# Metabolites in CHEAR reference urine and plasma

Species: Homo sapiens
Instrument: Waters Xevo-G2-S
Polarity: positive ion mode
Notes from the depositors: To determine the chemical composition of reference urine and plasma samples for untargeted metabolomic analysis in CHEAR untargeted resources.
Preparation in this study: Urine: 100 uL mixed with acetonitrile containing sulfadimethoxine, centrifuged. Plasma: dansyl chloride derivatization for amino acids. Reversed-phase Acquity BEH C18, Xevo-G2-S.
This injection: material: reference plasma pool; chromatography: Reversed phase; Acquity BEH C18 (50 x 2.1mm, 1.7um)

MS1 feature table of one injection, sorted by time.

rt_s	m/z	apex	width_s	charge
254	155.074	2.4e2	10	-
255	194.525	3.7e2	17	-
255	622.062	3.5e2	11	-
255	583.106	2.4e2	10	-
255	392.076	2.3e2	9	-
256	502.120	5.1e2	27	-
256	188.106	4.0e2	9	-
256	598.080	3.9e2	8	-
256	225.912	3.6e2	11	-
256	604.090	3.6e2	16	-
256	480.946	3.0e2	15	-
256	268.065	2.4e2	11	-
256	557.049	2.4e2	20	-
256	118.067	1.9e2	8	-
257	556.224	6.2e2	9	-
257	754.187	4.5e2	29	-
257	173.981	4.4e2	8	-
257	191.961	3.9e2	18	-
257	386.964	3.7e2	6	-
257	503.109	3.0e2	7	-
257	337.108	2.9e2	31	-
257	575.251	2.7e2	10	-
259	547.096	5.8e2	18	-
259	251.058	4.7e2	7	-
259	195.040	4.3e2	6	-
259	348.995	4.2e2	8	-
259	287.890	4.1e2	24	-
259	1133.488	3.7e2	8	-
259	373.072	3.6e2	34	-
259	1149.511	2.6e2	8	-
259	408.971	2.4e2	6	-
260	547.090	6.3e2	8	-
260	352.981	2.3e2	9	-
261	390.076	5.5e2	16	-
261	224.128	4.4e2	15	-
261	236.038	4.0e2	10	-
261	503.126	3.0e2	12	-
262	255.071	4.6e2	12	-
262	436.964	2.4e2	7	-
262	858.099	2.2e2	10	-
262	374.069	2.1e2	8	-
263	275.053	9.4e2	20	-
263	335.011	2.5e2	10	-
264	340.958	1.1e3	18	-
264	399.031	4.8e2	22	-
264	191.984	3.8e2	20	-
264	613.998	3.3e2	8	-
264	97.991	3.0e2	21	-
264	331.887	2.9e2	7	-
264	345.961	2.6e2	15	-
265	275.056	9.1e2	10	-
265	391.077	6.6e2	40	-
265	341.963	6.5e2	8	-
265	294.859	3.6e2	10	-
265	434.894	3.1e2	12	-
265	622.065	3.0e2	5	-
266	696.438	1.5e3	3	-
266	413.089	5.1e2	7	-
266	342.953	4.2e2	20	-
266	298.860	3.5e2	6	-
266	146.981	2.2e2	21	-
267	168.079	9.8e2	8	-
267	292.019	4.8e2	9	-
267	291.028	4.5e2	14	-
267	170.983	3.8e2	10	-
267	167.072	2.7e2	10	-
267	183.989	2.4e2	19	-
268	168.082	1.4e3	6	-
268	157.085	4.6e2	6	-
268	503.115	3.6e2	10	-
268	1113.512	3.1e2	6	-
268	145.066	3.1e2	7	-
269	388.042	7.3e2	46	-
269	122.547	3.3e2	11	-
269	391.044	2.9e2	5	-
269	81.520	2.6e2	10	-
269	295.855	2.5e2	9	-
270	436.201	6.9e2	5	-
270	144.982	6.2e2	24	-
270	601.021	4.6e2	15	-
270	598.070	4.1e2	24	-
270	115.055	4.0e2	15	-
270	217.109	3.4e2	11	-
270	222.114	3.4e2	16	-
270	308.882	3.0e2	5	-
271	297.038	7.4e2	29	-
271	556.212	5.7e2	8	-
271	392.035	5.6e2	24	-
271	399.029	4.9e2	15	-
271	580.266	4.9e2	11	-
271	559.286	4.7e2	10	-
271	195.524	4.3e2	18	-
271	195.037	4.2e2	23	-
271	523.094	2.9e2	9	-
271	556.049	2.8e2	7	-
272	251.062	6.3e2	20	-
272	126.971	5.6e2	10	-
272	252.036	5.1e2	8	-
272	236.940	5.0e2	28	-
272	386.958	4.5e2	5	-
272	173.978	2.7e2	15	-
272	195.543	2.6e2	12	-
272	229.138	2.4e2	8	-
273	296.864	5.4e2	42	-
273	390.082	5.3e2	24	-
273	178.952	4.7e2	5	-
273	195.933	3.2e2	14	-
273	468.951	2.9e2	9	-
273	425.992	2.4e2	11	-
273	392.077	1.8e2	5	-
274	171.148	6.7e2	15	-
274	322.889	6.0e2	15	-
274	221.020	5.6e2	25	-
274	601.033	4.3e2	9	-
274	185.113	3.5e2	10	-
274	168.017	2.4e2	7	-
275	1134.555	6.8e2	7	-
275	525.107	6.0e2	9	-
275	195.122	4.8e2	25	-
275	413.098	4.5e2	14	-
275	294.863	4.4e2	12	-
275	160.965	2.7e2	11	-
275	320.895	2.4e2	6	-
276	1113.543	7.3e2	5	-
276	312.862	4.4e2	23	-
276	523.101	3.7e2	19	-
276	275.885	3.1e2	9	-
276	305.157	2.5e2	9	-
276	124.040	2.0e2	10	-
277	784.495	9.8e2	3	-
277	236.936	5.4e2	12	-
277	188.108	5.3e2	9	-
277	525.115	4.7e2	38	-
277	282.909	2.7e2	11	-
277	463.944	2.2e2	6	-
278	547.089	6.0e2	8	-
278	154.991	4.6e2	15	-
278	113.964	4.0e2	40	-
278	239.043	3.8e2	9	-
278	315.885	2.9e2	7	-
278	91.055	2.4e2	8	-
280	1113.566	1.2e3	3	-
280	391.074	6.6e2	11	-
280	272.036	5.3e2	9	-
280	225.912	5.1e2	15	-
280	594.230	4.6e2	4	-
280	1135.519	3.7e2	10	-
281	255.944	5.7e2	28	-
282	331.210	1.1e3	5	-
282	288.921	7.8e2	8	-
282	272.905	4.8e2	25	-
283	308.891	4.9e2	15	-
283	90.527	4.9e2	37	-
284	171.103	1.0e3	8	-
284	156.082	7.6e2	7	-
284	170.098	7.0e2	7	-
284	98.513	5.5e2	19	-
284	411.017	5.4e2	5	-
284	286.880	4.1e2	17	-
285	408.011	1.5e3	3	-
285	128.063	1.3e3	3	-
285	115.054	1.0e3	3	-
285	217.955	4.9e2	7	-
285	388.044	4.1e2	14	-
286	392.817	5.4e2	16	-
286	126.989	4.9e2	8	-
286	337.104	3.6e2	16	-
287	138.992	7.7e2	7	-
287	292.024	3.7e2	24	-
287	186.539	3.6e2	18	-
288	296.865	6.5e2	11	-
288	575.251	6.4e2	10	-
288	1155.519	3.5e2	28	-
289	238.049	6.6e2	43	-
289	569.075	4.3e2	34	-
290	278.893	8.0e2	9	-
290	186.019	6.8e2	5	-
290	205.961	5.7e2	18	-
290	594.230	5.5e2	29	-
291	144.993	1.2e3	6	-
291	556.213	6.9e2	14	-
291	327.980	5.1e2	13	-
291	143.980	3.0e2	10	-
291	388.843	2.7e2	10	-
292	140.996	9.1e2	21	-
292	171.149	8.5e2	6	-
292	159.967	7.9e2	25	-
292	308.886	6.4e2	16	-
292	258.885	6.1e2	8	-
292	286.887	5.2e2	16	-
292	304.887	4.6e2	12	-
292	199.181	4.6e2	13	-
292	1114.562	3.5e2	17	1
292	103.957	2.6e2	11	-
293	220.935	5.2e2	14	-
293	224.128	4.4e2	22	-
293	180.991	3.3e2	16	-
293	261.130	3.1e2	8	-
294	237.079	5.0e2	17	-
294	559.284	4.9e2	29	-
